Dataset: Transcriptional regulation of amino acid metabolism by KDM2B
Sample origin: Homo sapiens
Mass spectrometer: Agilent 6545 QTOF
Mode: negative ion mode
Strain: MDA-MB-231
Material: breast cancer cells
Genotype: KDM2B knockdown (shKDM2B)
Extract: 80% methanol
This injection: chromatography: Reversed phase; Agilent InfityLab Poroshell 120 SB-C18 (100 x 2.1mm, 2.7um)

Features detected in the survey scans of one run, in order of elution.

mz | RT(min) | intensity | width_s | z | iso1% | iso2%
346.0565 | 18.77 | 1.2e5 | 39 | - | - | -
168.8352 | 18.77 | 1.2e5 | 34 | - | - | -
129.0197 | 18.77 | 9.5e4 | 20 | - | - | -
110.9839 | 18.77 | 5.7e4 | 16 | - | - | -
174.8280 | 18.77 | 4.2e4 | 19 | - | - | -
322.0649 | 18.77 | 3.6e4 | 8 | - | - | -
345.0609 | 18.78 | 8.9e4 | 27 | - | - | -
348.0591 | 18.78 | 6.4e4 | 33 | - | - | -
135.0065 | 18.78 | 4.8e4 | 22 | - | - | -
134.8636 | 18.78 | 4.3e4 | 35 | - | - | -
176.0217 | 18.80 | 3.2e5 | 181 | - | - | -
281.0449 | 18.80 | 2.3e5 | 33 | - | - | -
259.0493 | 18.80 | 1.6e5 | 23 | - | - | -
349.0555 | 18.80 | 1.3e5 | 37 | - | - | -
238.0367 | 18.80 | 6.9e4 | 32 | - | - | -
229.0572 | 18.80 | 4.7e4 | 26 | - | - | -
415.0646 | 18.80 | 4.6e4 | 24 | - | - | -
288.0340 | 18.81 | 8.7e4 | 23 | - | - | -
208.0450 | 18.81 | 5.5e4 | 28 | - | - | -
358.0378 | 18.81 | 4.6e4 | 34 | - | - | -
177.0181 | 18.82 | 3.6e5 | 263 | - | - | -
215.0418 | 18.82 | 7.7e4 | 38 | - | - | -
107.0141 | 18.82 | 5.7e4 | 59 | - | - | -
332.0412 | 18.83 | 1.5e5 | 38 | - | - | -
279.0529 | 18.84 | 1.9e5 | 33 | - | - | -
146.0108 | 18.85 | 4.6e4 | 6 | - | - | -
402.0444 | 18.87 | 5.2e4 | 29 | - | - | -
371.0572 | 18.87 | 3.8e4 | 24 | - | - | -
375.0520 | 18.87 | 3.7e4 | 21 | - | - | -
330.0486 | 18.88 | 6.5e4 | 41 | - | - | -
132.8666 | 18.89 | 8.1e4 | 30 | - | - | -
196.9846 | 18.89 | 6.3e4 | 38 | - | - | -
400.0523 | 18.89 | 4.1e4 | 27 | - | - | -
357.0413 | 18.89 | 4.1e4 | 27 | - | - | -
303.0556 | 18.90 | 1.0e5 | 40 | - | - | -
194.0296 | 18.90 | 1.0e5 | 30 | - | - | -
273.0646 | 18.90 | 5.4e4 | 8 | - | - | -
287.0383 | 18.91 | 7.2e4 | 28 | - | - | -
401.0490 | 18.91 | 4.8e4 | 26 | - | - | -
331.0449 | 18.92 | 1.2e5 | 40 | - | - | -
